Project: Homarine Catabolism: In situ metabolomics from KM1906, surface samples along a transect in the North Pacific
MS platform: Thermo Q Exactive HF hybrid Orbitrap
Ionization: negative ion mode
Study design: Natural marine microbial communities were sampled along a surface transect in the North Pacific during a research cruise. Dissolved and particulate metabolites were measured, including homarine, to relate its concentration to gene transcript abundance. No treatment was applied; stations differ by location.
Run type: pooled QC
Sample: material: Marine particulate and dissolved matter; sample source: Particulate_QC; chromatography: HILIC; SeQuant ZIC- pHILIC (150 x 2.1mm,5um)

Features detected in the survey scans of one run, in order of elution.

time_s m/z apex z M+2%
42 165.018 6.2e4 - -
42 185.154 5.4e4 - -
43 184.937 7.9e4 - -
44 253.217 6.2e4 - -
44 134.972 5.5e4 - -
45 117.091 2.2e5 - -
45 292.192 8.7e4 - -
45 138.940 7.1e4 - -
45 283.630 5.7e4 - -
45 123.924 5.5e4 - -
46 211.911 2.9e5 - -
46 212.016 1.5e5 - -
46 212.240 1.1e5 - -
46 358.881 7.9e4 - -
46 68.013 7.8e4 - -
46 210.931 6.9e4 - -
46 136.941 6.0e4 - -
47 61.017 3.1e5 - -
47 212.235 2.3e5 - -
47 227.105 1.1e5 - -
47 158.016 7.5e4 - -
47 65.997 5.7e4 - -
47 94.029 5.3e4 - -
48 198.954 1.0e5 - -
48 292.892 8.5e4 - -
48 128.034 7.0e4 - -
49 171.102 9.1e4 - -
50 227.101 9.9e4 - -
51 109.941 2.4e5 - -
52 212.017 1.7e5 - -
52 165.040 6.2e4 - -
53 61.017 1.8e5 - -
53 184.937 1.0e5 - -
53 95.024 5.8e4 - -
54 121.051 8.0e4 - -
54 157.086 7.0e4 - -
54 112.984 5.3e4 - -
55 61.000 2.9e5 - -
55 132.056 2.2e5 - -
55 91.029 2.0e5 - -
55 120.056 1.6e5 - -
55 82.040 1.4e5 - -
55 134.035 1.3e5 - -
55 145.051 9.8e4 - -
55 122.966 9.4e4 - -
55 136.051 7.8e4 - -
55 206.046 5.3e4 - -
56 61.001 2.5e5 - -
56 265.157 8.0e4 - -
56 100.039 6.9e4 - -
56 134.972 5.8e4 - -
57 130.040 1.1e5 - -
57 118.040 8.3e4 - -
57 337.331 7.5e4 - -
57 232.924 2.2e5 - -
57 283.630 7.3e4 - -
57 192.911 6.6e4 - -
58 80.011 1.1e5 - -
58 123.901 7.7e4 - -
58 88.003 6.9e4 - -
58 61.036 6.9e4 - -
58 80.916 5.3e4 - -
59 473.283 2.3e5 - -
59 265.148 8.9e4 - -
59 227.098 8.7e4 - -
59 123.946 5.3e4 - -
61 210.931 9.4e4 - -
62 170.996 8.3e4 - -
62 170.027 5.6e4 - -
63 61.998 1.9e5 - -
65 151.039 5.6e4 - -
65 162.959 5.4e4 - -
66 350.861 7.9e4 - -
66 276.932 5.9e4 - -
67 107.035 3.6e5 - -
67 109.040 3.4e5 - -
67 82.040 2.8e5 - -
67 91.029 2.7e5 - -
67 65.013 2.0e5 - -
67 92.024 1.9e5 - -
67 68.013 1.8e5 - -
67 82.029 1.4e5 - -
67 130.040 1.1e5 - -
67 227.093 9.7e4 - -
67 111.055 9.4e4 - -
67 105.045 9.1e4 - -
67 148.051 8.2e4 - -
67 134.035 7.0e4 - -
67 114.019 6.9e4 - -
68 141.937 8.1e4 - -
68 81.045 6.9e4 - -
69 174.954 1.0e5 - -
69 100.039 6.6e4 - -
70 61.001 1.9e5 - -
70 208.934 1.8e5 - -
71 212.133 1.1e5 - -
71 286.912 9.4e4 - -
71 281.249 1.8e5 - -
74 292.891 9.0e4 - -
74 254.013 5.4e4 - -
75 158.016 6.2e4 - -
76 258.921 1.7e5 - -
77 134.972 7.2e4 - -
77 326.188 5.8e4 - -
77 358.880 5.5e4 - -
79 93.017 5.3e4 - -
80 310.902 1.2e5 - -
81 155.946 9.4e4 - -
82 269.249 9.2e4 - -
82 474.286 8.8e4 - -
84 435.958 1.4e5 - -
84 82.029 1.0e5 - -
84 257.085 9.8e4 - -
84 103.998 6.0e4 - -
84 170.027 5.6e4 - -
85 255.046 3.7e5 - -
85 465.155 1.2e5 - -
85 247.101 1.0e5 - -
86 257.043 1.3e5 - -
86 280.952 1.1e5 - -
86 165.040 9.2e4 - -
87 328.159 1.2e5 - -
87 68.013 1.1e5 - -
87 95.024 7.5e4 - -
88 107.035 3.6e5 - -
88 132.056 3.5e5 - -
88 144.964 2.2e5 - -
88 120.056 1.8e5 - -
88 121.051 1.6e5 - -
88 91.029 1.6e5 - -
88 300.127 1.4e5 - -
88 61.115 1.2e5 - -
89 278.143 3.9e5 - -
89 207.051 2.1e5 - -
89 168.989 1.7e5 - -
89 277.144 1.3e5 - -
89 227.084 1.0e5 - -
89 201.113 8.0e4 - -
90 291.196 2.9e5 - -
90 236.096 2.8e5 - -
90 227.201 2.0e5 - -
90 241.145 1.9e5 - -
90 277.181 1.5e5 - -
90 111.936 9.2e4 - -
90 61.017 8.9e4 - -
90 236.105 8.3e4 - -
90 269.140 8.2e4 - -
90 165.018 7.7e4 - -
90 195.139 7.0e4 - -
91 337.239 2.5e5 - -
91 309.171 1.9e5 - -
91 323.223 1.9e5 - -
91 239.129 1.5e5 - -
91 197.154 1.4e5 - -
91 215.165 1.4e5 - -
91 359.223 1.1e5 - -
92 221.154 1.7e5 - -
92 375.218 1.3e5 - -
92 201.051 9.8e4 - -
92 231.160 9.3e4 - -
92 292.192 6.9e4 - -
92 93.018 5.2e4 - -
93 305.176 3.9e5 - -
93 401.088 2.5e5 - -
93 185.154 2.4e5 - -
93 321.171 1.6e5 - -
93 353.233 1.5e5 - -
93 347.186 1.0e5 - -
93 331.192 9.2e4 - -
93 241.181 8.6e4 - -
93 136.051 6.4e4 - -
94 307.191 2.7e5 - -
94 187.133 2.7e5 - -
94 162.982 1.9e5 - -
94 263.165 1.8e5 - -
94 116.933 1.3e5 - -
94 391.212 1.1e5 - -
94 209.154 9.0e4 - -
95 349.202 2.4e5 - -
95 92.049 2.4e5 - -
95 139.937 1.8e5 - -
95 253.144 1.7e5 - -
95 249.150 1.7e5 - -
95 118.991 1.5e5 - -
95 274.048 8.1e4 - -
95 283.191 6.3e4 - -
95 355.249 5.9e4 - -
96 377.233 2.8e5 - -
96 213.149 1.3e5 - -
96 210.023 1.0e5 - -
96 138.940 9.7e4 - -
96 180.046 9.0e4 - -
96 337.331 7.1e4 - -
97 114.935 2.3e5 - -
97 212.017 1.7e5 - -
97 243.196 1.0e5 - -
97 123.878 6.0e4 - -
98 141.000 3.3e5 - -
98 309.207 3.3e5 1 -
98 329.233 1.5e5 - -
